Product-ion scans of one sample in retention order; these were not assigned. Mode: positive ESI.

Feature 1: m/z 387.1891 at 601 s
89.059 ... 9.2
90.976 ... 11.8
112.082 ... 11.1
148.934 ... 7.4
218.950 ... 10.7
219.026 ... 12.5
219.062 ... 8.9
285.261 ... 8.1
318.967 ... 8.9
341.153 ... 8.9
341.193 ... 31.7
384.277 ... 8.1
385.208 ... 19.2
385.254 ... 100.0
385.289 ... 28.4

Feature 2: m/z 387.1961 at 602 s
97.063 ... 4.3
161.136 ... 5.6
162.960 ... 3.7
163.009 ... 6.8
250.877 ... 3.7
259.207 ... 3.2
283.140 ... 4.1
313.167 ... 4.1
317.974 ... 3.6
319.008 ... 3.7
341.138 ... 3.9
341.186 ... 13.6
343.210 ... 7.7
369.274 ... 3.6
382.688 ... 2.9
383.261 ... 3.9
385.097 ... 3.4
385.253 ... 17.5
385.288 ... 11.9
387.199 ... 100.0

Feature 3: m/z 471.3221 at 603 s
118.967 ... 4.3
133.101 ... 3.1
135.097 ... 6.2
195.146 ... 5.1
204.986 ... 3.3
213.970 ... 3.9
237.093 ... 3.1
284.966 ... 2.9
301.967 ... 4.6
304.975 ... 2.9
307.106 ... 2.9
337.193 ... 3.1
347.027 ... 3.3
393.228 ... 3.1
404.054 ... 3.1
405.961 ... 5.1
428.970 ... 3.6
429.981 ... 3.8
430.992 ... 2.9
468.223 ... 5.7
468.991 ... 6.8
469.292 ... 4.3
469.340 ... 5.7
469.472 ... 2.9
471.327 ... 100.0

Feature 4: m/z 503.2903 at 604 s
87.053 ... 36.8
140.975 ... 45.6
249.906 ... 35.3
253.815 ... 30.9
266.920 ... 30.9
333.009 ... 25.0
399.233 ... 26.5
424.979 ... 45.6
432.972 ... 29.4
436.931 ... 33.8
437.238 ... 44.1
445.241 ... 39.7
450.979 ... 45.6
457.273 ... 100.0
458.285 ... 57.4
460.293 ... 29.4
483.329 ... 27.9
501.339 ... 44.1
501.371 ... 89.7

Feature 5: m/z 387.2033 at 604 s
80.945 ... 16.3
90.977 ... 29.6
154.984 ... 17.8
200.059 ... 14.1
283.143 ... 11.9
303.144 ... 15.6
317.200 ... 16.3
318.992 ... 18.5
321.315 ... 14.8
328.095 ... 18.5
341.191 ... 92.6
371.224 ... 18.5
385.168 ... 22.2
385.254 ... 100.0

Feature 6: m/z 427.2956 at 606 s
90.975 ... 6.1
226.952 ... 8.6
244.844 ... 6.4
261.069 ... 7.8
342.204 ... 4.3
357.149 ... 6.4
359.200 ... 9.1
365.163 ... 4.3
398.373 ... 7.0
425.202 ... 5.9
425.356 ... 4.5
427.302 ... 100.0

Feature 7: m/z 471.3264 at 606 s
177.083 ... 3.8
207.901 ... 3.8
218.916 ... 4.2
223.166 ... 6.0
274.240 ... 5.6
284.260 ... 4.2
304.956 ... 5.1
330.088 ... 3.3
343.015 ... 4.6
348.215 ... 5.3
353.162 ... 4.2
395.254 ... 4.6
396.321 ... 4.4
404.983 ... 4.4
409.243 ... 4.9
429.008 ... 3.1
433.019 ... 3.5
438.917 ... 5.8
451.347 ... 2.9
461.085 ... 3.3
468.676 ... 4.0
469.185 ... 2.9
469.308 ... 5.1
469.343 ... 7.6
471.329 ... 100.0

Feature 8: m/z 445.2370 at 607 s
184.884 ... 8.6
225.044 ... 5.9
242.921 ... 4.6
309.991 ... 10.5
341.200 ... 11.3
387.138 ... 7.5
389.038 ... 5.1
399.234 ... 19.6
400.237 ... 7.8
429.992 ... 8.9
442.318 ... 5.4
443.284 ... 15.1
443.327 ... 49.7
445.241 ... 100.0

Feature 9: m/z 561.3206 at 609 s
90.973 ... 5.6
127.084 ... 3.1
150.049 ... 3.6
184.069 ... 2.9
226.113 ... 2.4
226.955 ... 2.4
226.987 ... 3.6
245.108 ... 4.7
281.295 ... 2.8
282.277 ... 10.3
283.264 ... 5.3
309.333 ... 4.3
333.140 ... 4.0
401.223 ... 3.3
427.170 ... 2.4
427.261 ... 2.9
457.276 ... 5.4
515.290 ... 2.9
515.334 ... 9.1
516.296 ... 3.5
516.331 ... 4.7
529.306 ... 2.8
542.032 ... 4.0
558.515 ... 3.3
559.381 ... 100.0
559.514 ... 18.9
559.595 ... 2.5
561.323 ... 79.1

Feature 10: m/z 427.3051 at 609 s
90.974 ... 7.2
91.982 ... 4.6
144.990 ... 7.5
165.081 ... 4.4
188.905 ... 4.0
190.901 ... 4.0
219.133 ... 3.2
246.101 ... 4.4
295.114 ... 3.2
349.263 ... 3.2
381.251 ... 2.8
382.299 ... 3.5
382.958 ... 5.1
386.980 ... 3.3
407.956 ... 3.2
424.286 ... 5.8
424.348 ... 4.4
425.223 ... 3.2
427.304 ... 100.0

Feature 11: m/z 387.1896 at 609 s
82.942 ... 25.2
124.049 ... 19.4
193.031 ... 15.1
232.995 ... 18.7
282.051 ... 18.0
283.149 ... 36.0
304.970 ... 15.1
309.303 ... 15.8
312.231 ... 12.9
318.994 ... 11.5
319.998 ... 17.3
329.160 ... 15.1
341.193 ... 83.4
347.171 ... 22.3
374.323 ... 20.1
385.171 ... 12.9
385.213 ... 12.2
385.256 ... 100.0
385.309 ... 37.4

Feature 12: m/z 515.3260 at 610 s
208.883 ... 34.0
277.883 ... 51.1
283.245 ... 53.2
381.236 ... 38.3
411.269 ... 36.2
425.247 ... 34.0
428.948 ... 49.0
432.996 ... 40.4
446.968 ... 40.4
461.066 ... 44.7
466.951 ... 42.6
470.367 ... 53.2
479.325 ... 100.0
479.697 ... 46.8
499.334 ... 36.2
512.270 ... 36.2
512.500 ... 34.0
512.781 ... 53.2
513.065 ... 63.8
513.237 ... 51.1
513.325 ... 46.8
513.383 ... 53.2
513.749 ... 49.0

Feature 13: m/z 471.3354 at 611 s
80.944 ... 4.0
82.943 ... 6.2
147.114 ... 5.3
200.948 ... 7.0
303.151 ... 5.7
364.983 ... 4.9
387.192 ... 3.8
423.327 ... 3.8
427.973 ... 6.0
465.050 ... 6.4
468.360 ... 3.8
469.010 ... 3.6
469.235 ... 4.9
471.329 ... 100.0

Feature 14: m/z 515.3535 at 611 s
87.044 ... 4.8
161.136 ... 3.7
197.108 ... 2.9
204.984 ... 2.9
283.265 ... 3.3
304.958 ... 4.0
327.167 ... 2.5
328.075 ... 4.0
352.259 ... 5.1
356.169 ... 3.4
411.275 ... 3.1
412.276 ... 2.9
431.350 ... 2.8
434.979 ... 2.6
446.251 ... 6.8
457.270 ... 4.0
473.240 ... 2.8
494.288 ... 2.9
512.138 ... 2.6
512.291 ... 2.5
513.106 ... 2.6
513.162 ... 3.1
513.262 ... 4.3
513.320 ... 5.9
513.372 ... 2.6
513.402 ... 3.1
513.467 ... 2.9
515.355 ... 100.0

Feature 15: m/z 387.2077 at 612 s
82.939 ... 18.1
184.888 ... 11.7
197.080 ... 11.7
252.887 ... 11.7
283.153 ... 20.7
318.997 ... 10.1
328.000 ... 12.8
339.242 ... 9.0
341.189 ... 81.9
342.180 ... 18.6
346.242 ... 10.6
371.233 ... 15.4
385.189 ... 13.8
385.259 ... 100.0
385.294 ... 39.4

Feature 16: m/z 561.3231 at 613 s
123.117 ... 4.1
124.087 ... 5.3
156.979 ... 4.8
190.899 ... 3.8
193.065 ... 4.6
216.919 ... 4.5
266.983 ... 6.4
282.274 ... 8.6
283.281 ... 4.5
285.125 ... 6.4
305.298 ... 4.1
310.308 ... 7.7
312.296 ... 6.0
342.061 ... 4.5
369.231 ... 4.5
392.080 ... 3.8
419.293 ... 4.1
428.989 ... 3.8
504.003 ... 5.2
515.791 ... 4.5
529.178 ... 4.3
555.053 ... 4.8
558.870 ... 4.1
559.383 ... 100.0
559.465 ... 8.1
559.515 ... 34.4
559.668 ... 7.4
561.325 ... 82.4

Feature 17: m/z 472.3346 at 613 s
77.982 ... 10.9
80.949 ... 21.9
135.078 ... 10.9
204.982 ... 11.5
238.944 ... 16.4
337.236 ... 14.2
385.255 ... 13.7
412.993 ... 9.8
425.271 ... 10.4
427.267 ... 13.7
449.969 ... 13.1
456.033 ... 13.1
467.896 ... 9.3
469.281 ... 8.7
469.358 ... 10.9
470.369 ... 9.3
472.337 ... 100.0

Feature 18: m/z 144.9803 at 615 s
85.037 ... 2.8
121.965 ... 100.0
123.963 ... 3.2
131.961 ... 33.2
144.980 ... 25.7

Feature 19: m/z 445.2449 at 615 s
278.978 ... 3.3
285.816 ... 3.1
289.107 ... 4.2
372.220 ... 4.6
378.997 ... 5.0
380.983 ... 3.7
387.213 ... 5.3
399.236 ... 16.5
400.239 ... 3.1
400.976 ... 6.4
428.187 ... 4.4
443.304 ... 26.8
443.331 ... 28.4
445.240 ... 100.0

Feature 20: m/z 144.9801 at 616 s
121.964 ... 100.0
124.003 ... 2.0
131.961 ... 29.5
144.979 ... 44.0

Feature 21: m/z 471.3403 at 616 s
97.102 ... 81.0
147.116 ... 61.9
185.112 ... 45.2
221.227 ... 50.0
224.207 ... 100.0
235.989 ... 57.2
271.141 ... 57.2
302.203 ... 61.9
315.896 ... 45.2
318.222 ... 45.2
337.162 ... 57.2
344.212 ... 45.2
400.991 ... 59.5
407.236 ... 71.4
425.272 ... 42.9
426.336 ... 42.9
430.980 ... 52.4
431.203 ... 57.2
452.341 ... 59.5
469.337 ... 64.3
469.424 ... 40.5

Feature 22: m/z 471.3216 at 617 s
87.043 ... 61.0
134.963 ... 61.0
147.113 ... 41.4
149.126 ... 39.0
161.022 ... 100.0
176.062 ... 63.4
198.866 ... 78.1
274.271 ... 46.3
304.083 ... 68.3
304.983 ... 41.4
341.101 ... 48.8
349.188 ... 39.0
372.971 ... 41.4
386.935 ... 58.5
400.904 ... 51.2
400.953 ... 61.0
400.993 ... 53.7
424.331 ... 68.3
425.252 ... 46.3
428.994 ... 41.4
443.309 ... 58.5
468.535 ... 39.0
468.981 ... 39.0
469.250 ... 100.0

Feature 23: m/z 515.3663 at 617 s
133.075 ... 30.6
208.891 ... 33.9
213.113 ... 48.4
268.992 ... 43.6
281.185 ... 61.3
304.976 ... 40.3
312.792 ... 25.8
407.298 ... 25.8
428.289 ... 30.6
446.234 ... 43.6
466.975 ... 29.0
469.296 ... 53.2
469.333 ... 38.7
472.968 ... 58.1
512.368 ... 40.3
512.503 ... 100.0
513.337 ... 74.2
513.491 ... 25.8

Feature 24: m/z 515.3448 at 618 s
80.946 ... 24.2
132.988 ... 18.2
191.101 ... 20.2
197.083 ... 27.3
212.229 ... 25.2
256.261 ... 27.3
281.135 ... 27.3
304.976 ... 18.2
311.292 ... 28.3
330.990 ... 17.2
351.122 ... 24.2
393.214 ... 18.2
414.956 ... 18.2
427.023 ... 34.3
469.307 ... 24.2
473.014 ... 18.2
474.990 ... 33.3
497.323 ... 21.2
512.468 ... 28.3
512.507 ... 37.4
513.338 ... 35.4
513.490 ... 100.0
513.790 ... 28.3

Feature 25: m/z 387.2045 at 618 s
115.963 ... 6.0
127.070 ... 4.0
218.917 ... 4.2
219.136 ... 5.5
261.066 ... 4.6
318.995 ... 7.0
323.171 ... 4.2
326.139 ... 3.7
341.188 ... 22.2
342.184 ... 4.2
366.999 ... 4.0
384.744 ... 4.2
385.255 ... 9.5
385.289 ... 6.4
385.379 ... 5.9
387.199 ... 100.0

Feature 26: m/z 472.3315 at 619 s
98.981 ... 15.8
239.104 ... 17.8
290.177 ... 17.8
301.003 ... 14.5
336.946 ... 11.2
354.157 ... 23.0
355.133 ... 13.2
402.886 ... 15.8
443.240 ... 17.1
452.365 ... 12.5
469.337 ... 13.8
470.785 ... 13.8
472.326 ... 100.0

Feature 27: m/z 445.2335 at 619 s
169.045 ... 23.5
234.848 ... 41.2
312.296 ... 15.7
341.213 ... 35.3
359.001 ... 16.7
379.223 ... 15.7
399.182 ... 17.6
399.232 ... 100.0
400.153 ... 21.6
400.241 ... 55.9
443.170 ... 21.6
443.263 ... 32.4
443.295 ... 75.5
443.337 ... 56.9

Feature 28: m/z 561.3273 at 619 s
125.094 ... 3.8
158.961 ... 3.0
200.949 ... 5.9
205.949 ... 6.2
226.943 ... 4.2
275.121 ... 3.5
282.276 ... 5.9
283.280 ... 3.6
310.303 ... 3.0
390.227 ... 3.5
394.207 ... 4.2
395.004 ... 5.0
426.204 ... 3.3
457.284 ... 6.3
470.077 ... 3.6
473.282 ... 3.8
479.327 ... 3.8
495.283 ... 3.2
498.990 ... 3.2
515.320 ... 10.9
518.991 ... 5.3
558.468 ... 3.3
559.200 ... 6.9
559.299 ... 8.0
559.383 ... 100.0
559.523 ... 53.5
559.761 ... 4.5
561.323 ... 74.5

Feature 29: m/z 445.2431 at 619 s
140.825 ... 4.6
161.130 ... 8.4
209.104 ... 5.1
237.055 ... 3.8
302.115 ... 5.5
308.187 ... 3.8
335.244 ... 4.8
335.935 ... 5.7
381.010 ... 3.5
399.236 ... 17.2
400.248 ... 3.1
443.141 ... 4.4
443.294 ... 13.0
443.341 ... 41.2
445.240 ... 100.0

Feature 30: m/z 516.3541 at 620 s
122.983 ... 11.7
226.946 ... 12.4
294.183 ... 15.9
295.195 ... 13.1
323.082 ... 21.4
375.207 ... 14.5
383.249 ... 15.9
411.269 ... 27.6
464.467 ... 26.9
469.320 ... 14.5
470.319 ... 29.0
473.010 ... 12.4
477.018 ... 15.2
478.013 ... 13.8
479.029 ... 24.1
479.301 ... 11.7
479.332 ... 11.7
480.002 ... 11.7
487.327 ... 17.2
513.342 ... 18.6
513.400 ... 17.2
513.516 ... 11.0
514.471 ... 16.6
514.524 ... 16.6
516.352 ... 100.0

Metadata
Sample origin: Homo sapiens
Instrument: maXis
Study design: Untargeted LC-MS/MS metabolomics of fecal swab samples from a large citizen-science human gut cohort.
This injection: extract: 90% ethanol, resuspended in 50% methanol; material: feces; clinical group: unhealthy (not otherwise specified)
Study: AmericanGut3K dataset
